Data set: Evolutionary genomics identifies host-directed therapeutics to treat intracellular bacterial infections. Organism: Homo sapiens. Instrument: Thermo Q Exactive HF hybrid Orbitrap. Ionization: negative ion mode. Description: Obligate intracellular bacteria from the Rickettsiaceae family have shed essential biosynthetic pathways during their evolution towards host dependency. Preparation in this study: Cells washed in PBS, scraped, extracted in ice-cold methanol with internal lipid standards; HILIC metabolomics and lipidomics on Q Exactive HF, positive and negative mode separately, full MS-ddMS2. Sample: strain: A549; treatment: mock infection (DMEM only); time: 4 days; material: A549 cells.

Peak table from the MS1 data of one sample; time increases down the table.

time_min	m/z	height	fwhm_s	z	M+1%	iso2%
5.53	1504.0745	4.7e5	5	1	120	-
5.54	784.3520	4.9e5	3	-	-	-
5.54	798.3682	4.7e5	5	1	47	-
5.54	1492.0773	3.0e5	3	1	104	-
5.55	445.3539	4.6e5	23	1	35	-
5.55	782.3729	4.0e5	4	-	-	-
5.55	702.3649	3.3e5	3	-	-	-
5.55	768.3570	2.8e5	4	-	-	-
5.55	625.5056	2.6e5	8	-	-	-
5.56	377.2729	1.1e6	30	-	-	-
5.56	787.5687	1.0e6	10	-	-	-
5.56	309.2799	3.8e5	14	-	-	-
5.56	807.5678	3.5e5	4	-	-	-
5.56	1494.0346	3.4e5	3	1	100	72
5.56	419.3200	3.3e5	12	-	-	-
5.56	488.3602	3.3e5	2	-	-	-
5.56	879.5966	2.5e5	12	-	-	-
5.56	850.2991	2.4e5	3	-	-	-
5.56	1530.0879	6.2e5	5	1	82	-
5.56	493.3597	5.5e5	23	-	-	-
5.56	1462.0331	4.9e5	4	1	71	-
5.56	294.1792	4.5e5	30	-	-	-
5.56	614.5370	2.8e5	4	-	-	-
5.56	1445.0208	2.7e5	3	-	-	-
5.56	600.5219	2.3e5	3	-	-	-
5.56	241.2171	2.1e5	16	-	-	-
5.56	1481.0689	2.1e5	7	-	-	-
5.57	1464.0766	2.7e5	2	1	115	-
5.57	256.0831	1.8e5	9	-	-	-
5.58	873.5881	1.6e6	4	1	60	25
5.58	833.5828	2.4e5	3	-	-	-
5.58	836.5827	1.3e6	5	1	60	-
5.58	358.1513	7.3e5	30	-	-	-
5.58	726.5103	5.9e5	4	1	56	-
5.58	236.1051	2.8e5	27	-	-	-
5.58	1432.0718	2.5e5	4	1	96	-
5.58	1572.1297	2.3e5	4	-	-	-
5.58	559.4704	2.0e5	3	-	-	-
5.59	387.2755	3.2e5	27	-	-	-
5.59	1488.0583	2.5e5	4	-	-	-
5.59	267.2331	1.7e5	10	-	-	-
5.60	585.4857	9.4e5	4	1	43	-
5.60	757.5519	7.3e5	4	1	44	-
5.60	522.4896	5.5e5	4	1	33	-
5.60	287.9944	3.3e5	21	-	-	-
5.60	558.4665	3.3e5	3	-	-	-
5.60	700.5298	2.1e5	4	-	-	-
5.60	439.3797	2.0e5	2	-	-	-
5.60	481.3319	1.8e5	5	-	-	-
5.61	565.4958	9.6e5	4	1	36	-
5.61	489.3957	2.7e5	5	-	-	-
5.61	754.3423	2.5e5	3	-	-	-
5.61	1478.1180	2.0e5	4	-	-	-
5.61	437.2912	1.9e5	13	-	-	-
5.62	327.2330	3.2e5	24	-	-	-
5.62	1490.0945	2.7e5	5	-	-	-
5.62	413.3636	2.4e5	4	-	-	-
5.62	1558.1336	2.3e5	6	-	-	-
5.62	740.3266	2.2e5	4	-	-	-
5.62	639.5215	2.0e5	4	-	-	-
5.62	1560.1511	2.6e5	8	-	-	-
5.62	494.3607	1.9e5	7	-	-	-
5.63	834.3051	7.4e5	4	1	30	-
5.63	612.5220	2.4e5	5	-	-	-
5.63	533.4066	2.1e5	6	-	-	-
5.63	552.5004	2.1e5	3	-	-	-
5.63	1544.1579	2.0e5	6	-	-	-
5.63	646.4835	2.0e5	3	-	-	-
5.63	871.6191	1.8e5	4	-	-	-
5.63	465.3256	1.8e5	5	-	-	-
5.64	742.5319	1.4e6	7	-	-	-
5.64	734.5145	5.0e5	6	-	-	-
5.64	550.4846	4.9e5	4	-	-	-
5.64	820.2893	4.4e5	4	-	-	-
5.64	419.3897	4.0e5	8	1	40	-
5.64	508.3768	3.1e5	5	-	-	-
5.64	651.5218	3.0e5	8	-	-	-
5.64	672.4168	1.8e5	10	-	-	-
5.64	282.2803	6.2e5	5	1	25	-
5.64	564.5008	5.4e5	4	-	-	-
5.64	298.1300	4.8e5	27	-	-	-
5.64	832.6003	4.7e5	7	-	-	-
5.64	1509.1126	2.4e5	5	1	91	-
5.65	1534.1297	3.3e5	7	-	-	-
5.66	786.5680	1.7e6	5	-	-	-
5.66	809.5835	9.1e5	4	1	41	-
5.66	783.5675	2.9e5	5	1	43	-
5.66	1482.0881	2.3e5	13	1	124	-
5.66	1570.1774	2.3e5	5	-	-	-
5.67	1545.1625	2.7e5	7	-	-	-
5.67	709.5540	2.9e5	5	-	-	-
5.67	754.5340	2.0e5	6	-	-	-
5.68	790.2787	3.1e5	4	-	-	-
5.68	1547.1556	2.3e5	3	-	-	-
5.68	1572.1745	2.0e5	5	-	-	-
5.68	1556.1593	1.9e5	2	-	-	-
5.69	835.6000	4.5e5	5	-	-	-
5.69	1481.1385	2.6e5	2	-	-	-
5.69	800.3189	2.5e5	3	-	-	-
5.69	708.3364	1.9e5	3	-	-	-
5.70	301.7907	9.5e5	3	-	-	-
5.70	798.5670	8.0e5	5	-	-	-
5.70	775.5445	4.9e5	6	-	-	-
5.70	1491.0980	2.6e5	4	-	-	-
5.70	596.5272	6.9e5	4	1	39	-
5.70	1494.1522	5.1e5	4	1	113	54
5.70	1516.1105	4.1e5	4	1	145	42
5.70	744.5283	3.2e5	14	-	-	-
5.71	702.5453	9.9e5	5	1	47	-
5.71	877.5820	4.3e5	4	-	-	-
5.71	1391.0677	3.9e5	3	-	-	-
5.71	804.5211	3.7e5	5	-	-	-
5.71	1480.1327	3.7e5	4	-	-	-
5.71	1465.0506	3.2e5	5	-	-	-
5.71	857.6083	2.9e5	4	-	-	-
5.71	599.5011	2.8e5	4	-	-	-
5.71	1561.1608	2.6e5	3	-	-	-
5.72	785.5100	8.2e5	4	-	-	-
5.72	1464.8951	7.3e5	5	1	94	51
5.72	1396.0174	6.4e5	4	1	105	49
5.72	1468.1028	4.6e5	5	-	-	-
5.72	228.9007	4.1e5	4	-	-	-
5.72	1168.8762	3.5e5	3	-	-	-
5.72	228.9073	3.0e5	4	-	-	-
5.72	916.6569	2.4e5	2	-	-	-
5.72	309.1733	2.3e5	8	-	-	-
5.72	229.1576	2.3e5	4	-	-	-
5.72	229.1519	2.0e5	4	-	-	-
5.72	750.5699	1.9e5	3	-	-	-
5.73	646.3192	7.0e5	4	-	-	-
5.73	849.5882	5.6e5	4	-	-	-
5.73	1055.7925	3.5e5	4	-	-	-
5.73	723.8876	2.7e5	3	-	-	-
5.73	1454.1130	2.2e5	4	-	-	-
5.73	465.3262	2.2e5	5	-	-	-
5.73	301.7855	7.7e5	3	-	-	-
5.73	878.5925	4.1e5	5	-	-	-
5.73	1438.8774	3.0e5	5	-	-	-
5.74	775.5996	1.5e6	4	-	-	-
5.74	722.1617	8.8e5	4	1	47	-
5.74	1532.1101	4.2e5	16	1	93	-
5.74	736.5302	2.4e5	6	-	-	-
5.75	1472.0492	1.6e6	3	1	96	40
5.75	1466.0981	1.1e6	4	1	83	-
5.75	311.1688	1.0e6	13	-	-	-
5.75	1506.0904	9.3e5	4	1	80	-
5.75	892.6073	7.1e5	5	1	73	-
5.75	941.6140	6.9e5	8	1	79	-
5.75	339.1999	5.6e5	5	-	-	-
5.75	1054.7889	4.4e5	5	-	-	-
5.75	907.5660	3.6e5	5	-	-	-
5.75	772.5555	2.6e5	4	-	-	-
5.76	785.5831	7.9e5	10	-	-	-
5.76	722.8501	5.2e5	4	1	55	-
5.76	1423.0356	2.6e5	3	-	-	-
5.76	327.2328	2.3e5	4	-	-	-
5.76	728.5593	2.1e5	3	-	-	-
5.77	903.5980	1.3e6	5	1	53	-
5.77	718.5388	1.1e6	4	1	37	-
5.77	782.3722	2.8e5	3	-	-	-
5.77	416.3103	2.6e5	6	-	-	-
5.78	1261.8142	1.0e6	4	1	74	38
5.78	875.6029	6.6e5	4	1	56	-
5.78	1175.7767	5.7e5	3	1	85	-
5.78	836.5840	3.0e5	3	-	-	-
5.78	306.2519	2.5e5	8	-	-	-
5.78	768.3576	2.4e5	3	-	-	-
5.79	227.2013	4.5e5	9	-	-	-
5.79	1536.1543	3.6e5	5	1	106	-
5.79	880.6077	3.4e5	10	-	-	-
5.79	1498.0633	3.3e5	2	-	-	-
5.79	1492.1118	3.0e5	4	-	-	-
5.79	750.5747	2.6e5	4	-	-	-
5.79	509.3770	2.6e5	4	-	-	-
5.79	269.2485	2.2e5	3	-	-	-
5.79	310.2026	2.0e5	3	-	-	-
5.79	1482.0913	1.3e6	4	1	84	-
5.79	814.5989	1.3e6	5	-	-	-
5.79	1526.1371	8.9e5	3	1	74	40
5.79	720.3565	7.6e5	4	1	52	-
5.79	1512.1231	6.7e5	3	1	72	44
5.79	894.6234	5.2e5	8	1	73	-
5.79	307.2643	3.7e5	32	-	-	-
5.79	1236.8032	3.3e5	4	-	-	-
5.79	798.3682	3.2e5	3	-	-	-
5.79	811.5293	2.2e5	3	-	-	-
5.80	1539.1413	6.5e5	3	-	-	-
5.80	706.3402	4.9e5	4	-	-	-
5.80	536.3960	3.7e5	3	-	-	-
5.80	1511.1324	2.2e5	4	-	-	-
5.80	784.3514	2.2e5	3	-	-	-
5.81	828.6151	1.4e6	5	-	-	-
5.81	701.5143	5.3e5	4	-	-	-
5.81	1552.1539	1.1e6	3	1	104	47
5.81	419.3198	1.9e5	3	-	-	-
5.82	1508.1063	1.1e6	4	1	93	52
5.82	1538.1389	8.7e5	3	-	-	-
5.82	730.5741	1.8e5	3	-	-	-
5.83	1433.0781	2.5e5	3	-	-	-
5.84	772.5288	5.8e5	3	-	-	-
5.84	748.9124	2.8e5	4	-	-	-
5.84	1484.1036	1.1e6	4	-	-	-
5.84	866.5924	9.3e5	11	1	49	-
5.84	818.1712	6.0e5	6	3	180	-
5.84	748.1652	3.0e5	4	-	-	-
5.85	817.5625	6.2e5	4	-	-	-
5.85	764.5818	5.6e5	4	-	-	-
5.85	1511.1218	3.5e5	4	-	-	-
5.85	381.3738	3.0e5	4	-	-	-
5.86	1561.1511	9.0e5	5	1	98	66
5.86	787.5353	6.3e5	5	-	-	-
5.86	697.5055	5.3e5	5	-	-	-
5.86	821.5656	4.2e5	4	-	-	-
5.86	753.5576	4.1e5	3	-	-	-
5.86	804.1600	3.6e5	3	3	150	-
5.86	826.5605	3.6e5	8	-	-	-
5.87	301.7857	1.1e6	5	-	-	-
5.87	764.5243	9.0e5	5	1	43	-
5.87	1485.1080	6.2e5	6	-	-	-
5.87	722.5529	4.8e5	5	-	-	-
5.87	1458.0901	8.4e5	5	1	124	69
5.87	804.9948	3.4e5	4	-	-	-
5.87	679.5530	2.9e5	27	-	-	-
5.88	754.5396	9.9e5	6	-	-	-
5.88	389.2910	3.9e5	6	-	-	-
5.88	540.5003	3.8e5	4	-	-	-
5.89	878.6287	4.4e5	10	-	-	-
5.89	746.5643	4.4e5	5	-	-	-
5.90	1500.1004	5.2e5	5	1	99	-
5.90	819.0095	4.3e5	3	-	-	-
5.90	755.5434	5.1e5	3	-	-	-
5.90	892.6042	3.7e5	14	-	-	-
5.91	839.6019	4.3e5	6	-	-	-
5.91	1587.1706	3.6e5	3	1	105	-
5.91	1264.0468	2.6e5	3	-	-	-
5.92	1329.0560	8.7e5	4	-	-	-
5.92	1249.0292	7.1e5	2	-	-	-
5.92	1262.0389	7.1e5	6	-	-	-
5.92	554.5157	5.9e5	5	-	-	-
5.93	713.2903	1.4e6	4	1	35	-
5.93	1289.0560	4.4e5	2	-	-	-
5.93	1328.0504	6.0e5	3	-	-	-
5.93	791.6012	4.8e5	6	-	-	-
5.93	621.5432	3.4e5	5	-	-	-
5.93	601.5071	2.8e5	6	-	-	-
5.93	1486.1163	2.5e5	5	-	-	-
5.93	313.0786	2.3e5	3	-	-	-
5.94	710.3160	1.7e6	6	1	39	-
5.94	770.5697	1.0e6	6	1	51	-
5.94	1526.1158	7.0e5	4	1	87	51
5.94	686.2712	6.1e5	3	-	-	-
5.94	880.6084	6.1e5	5	1	53	-
5.94	1274.0412	5.1e5	4	1	73	-
5.94	654.5385	1.9e5	7	-	-	-
5.95	851.5922	4.4e5	3	-	-	-
5.95	811.5985	3.7e5	7	-	-	-
5.95	223.0280	2.6e5	3	-	-	-
5.95	790.5961	1.3e6	4	-	-	-
5.95	1312.0566	3.0e5	4	1	81	-
5.95	1228.0209	2.7e5	3	1	85	-
5.95	575.4831	2.7e5	5	-	-	-
5.96	620.5379	9.0e5	6	-	-	-
5.96	894.6256	8.0e5	5	1	62	-
5.96	696.2999	5.8e5	5	-	-	-
5.96	1552.1322	5.5e5	6	-	-	-
5.96	816.6123	5.0e5	6	-	-	-
5.96	777.5872	3.9e5	3	-	-	-
5.97	1286.0408	1.7e6	4	1	85	43
5.97	829.6182	1.3e6	7	-	-	-
5.97	1304.0507	8.1e5	5	1	97	46
5.97	1534.1220	7.3e5	4	1	107	77
5.97	625.5169	3.3e5	4	-	-	-
5.97	1554.1398	3.0e5	4	-	-	-
5.97	596.2638	3.0e5	4	-	-	-
5.97	912.5957	2.8e5	4	-	-	-
5.97	570.5108	2.4e5	3	-	-	-
5.97	864.6146	2.3e5	4	-	-	-
5.97	1574.1527	2.2e5	3	-	-	-
5.98	785.5834	2.1e5	3	-	-	-
5.98	582.2581	2.1e5	3	-	-	-
5.98	815.6024	8.8e5	7	-	-	-
5.98	597.4743	3.1e5	5	-	-	-
5.98	563.5160	2.8e5	4	-	-	-
5.98	819.4045	2.1e5	5	-	-	-
5.99	381.3739	1.4e6	5	1	29	-
5.99	769.5490	4.9e5	12	-	-	-
5.99	836.4201	3.0e5	5	-	-	-
6.00	566.5159	6.0e5	4	1	40	-
6.00	841.6181	5.8e5	6	-	-	-
6.00	838.4348	4.1e5	9	-	-	-
6.00	760.5149	3.6e5	8	-	-	-
6.00	824.4201	2.9e5	7	-	-	-
6.00	407.3894	2.9e5	5	-	-	-
6.00	926.6116	2.4e5	6	-	-	-
6.00	1537.1349	2.1e5	6	-	-	-
6.00	863.6012	2.0e5	4	-	-	-
6.00	792.5808	7.0e5	4	-	-	-
6.00	460.3469	6.4e5	4	1	26	-
6.00	1254.0350	5.3e5	4	1	95	35
6.00	822.4050	3.3e5	6	1	60	-
6.00	1511.1218	3.2e5	8	-	-	-
6.00	581.5380	2.8e5	3	-	-	-
6.00	706.3411	2.0e5	4	-	-	-
6.00	271.2279	1.8e5	5	-	-	-
6.01	638.3327	4.5e5	5	1	31	-
6.01	1476.1004	4.2e5	4	1	99	56
6.01	572.4326	3.0e5	3	-	-	-
6.01	1466.0600	2.9e5	4	1	80	83
6.01	250.1448	2.4e5	5	-	-	-
6.01	416.0219	2.3e5	7	-	-	-
6.01	327.2329	1.9e5	8	-	-	-
6.02	800.5596	7.4e5	4	-	-	-
6.02	876.6141	4.4e5	4	1	62	-
6.03	812.5826	1.5e6	4	1	49	-
6.03	784.3524	7.6e5	4	1	44	-
6.03	762.5440	3.2e5	4	-	-	-
6.03	793.5828	2.6e5	4	-	-	-
6.03	862.5987	2.3e5	5	-	-	-
6.03	1512.1304	2.3e5	4	-	-	-
6.03	439.3067	1.9e5	5	-	-	-
6.03	359.1536	1.9e5	5	-	-	-
6.04	1502.1170	1.2e6	4	1	96	60
6.04	798.3681	9.0e5	4	1	44	-
6.04	838.5979	5.9e5	8	-	-	-
6.04	1529.1359	5.9e5	6	-	-	-
6.04	802.5616	4.4e5	7	1	43	-
6.04	1442.0601	4.1e5	3	1	86	32
6.04	781.3527	3.7e5	4	-	-	-
6.04	796.3884	2.8e5	3	-	-	-
6.04	798.5282	2.7e5	4	-	-	-
6.04	901.6203	2.7e5	4	1	71	-
6.04	854.4306	2.3e5	6	-	-	-
6.05	1434.0547	1.3e6	4	1	83	42
6.05	605.5275	4.0e5	5	-	-	-
6.05	591.5734	3.9e5	5	-	-	-
6.05	292.1919	3.1e5	39	-	-	-
6.05	809.5841	1.8e5	3	-	-	-
6.06	623.4897	9.2e5	5	-	-	-
6.06	703.5513	2.8e5	8	-	-	-
6.06	853.6132	1.0e6	6	-	-	-
6.06	1460.0744	7.0e5	8	-	-	-
6.06	1528.1307	6.5e5	7	-	-	-
6.06	1530.1369	2.9e5	6	-	-	-
6.06	606.4746	2.6e5	9	-	-	-
6.06	493.3593	2.6e5	15	-	-	-
6.06	739.5454	2.2e5	3	-	-	-
6.07	917.6148	1.5e6	6	1	59	17
6.07	608.5270	1.1e6	5	1	47	-
6.07	852.6132	1.0e6	7	-	-	-
6.07	768.3585	7.7e5	5	1	36	-
6.07	562.5213	2.6e5	4	-	-	-
6.07	1249.8145	2.4e5	5	-	-	-
6.07	606.5301	2.0e5	4	-	-	-
6.07	592.5766	1.8e5	3	-	-	-
6.08	782.3729	8.0e5	5	1	52	-
6.08	819.6381	2.2e5	4	-	-	-
6.08	817.6184	1.9e5	8	-	-	-
6.09	1552.1314	1.0e6	5	1	103	61
6.09	759.5685	6.2e5	4	1	61	-
6.09	637.4692	2.5e5	5	-	-	-
6.09	672.4157	2.0e5	9	-	-	-
6.09	1578.1476	6.1e5	4	1	65	49
6.09	1461.0793	6.0e5	8	1	50	-
6.09	765.3578	5.1e5	3	-	-	-
6.09	720.3353	5.1e5	4	-	-	-
6.09	848.5429	4.8e5	5	-	-	-
6.09	713.5330	4.5e5	4	-	-	-
6.09	1492.0763	4.2e5	5	1	103	67
6.09	1136.7240	3.4e5	4	-	-	-
6.09	1135.7197	3.0e5	7	-	-	-
6.09	1098.8135	2.4e5	4	-	-	-
6.10	1540.1378	3.1e5	6	1	72	-
6.10	829.5400	3.0e5	4	-	-	-
6.11	772.5222	3.5e5	4	-	-	-
6.11	1561.1167	3.0e5	4	-	-	-
6.11	256.0830	2.2e5	13	-	-	-
6.12	301.7893	1.1e6	6	-	-	-
6.12	760.6281	3.3e5	4	-	-	-
6.12	742.1725	2.9e5	4	-	-	-
6.12	849.5465	2.5e5	5	-	-	-
6.12	773.5359	2.0e5	4	-	-	-
6.12	864.6140	4.1e5	4	1	54	-
6.12	1562.1516	3.2e5	8	1	63	-
6.13	1555.1464	3.0e5	8	-	-	-
6.13	519.4061	2.8e5	11	-	-	-
6.14	878.6308	5.6e5	5	1	50	-
6.14	1539.1581	2.2e5	8	-	-	-
6.14	807.5975	2.2e5	4	-	-	-
6.15	471.3845	2.7e5	5	-	-	-
6.15	744.4565	2.6e5	13	-	-	-
6.15	365.3424	2.2e5	17	-	-	-
6.15	824.5443	2.1e5	8	-	-	-
6.15	1487.1240	1.0e6	3	1	60	-
6.15	529.4628	5.4e5	5	1	36	-
6.15	624.4927	3.6e5	10	-	-	-
6.15	837.6138	2.6e5	4	-	-	-
6.15	920.6415	2.0e5	2	-	-	-
6.15	632.4904	2.0e5	6	-	-	-
6.16	868.6079	1.1e6	17	-	-	-
6.16	1513.1409	5.4e5	3	-	-	-
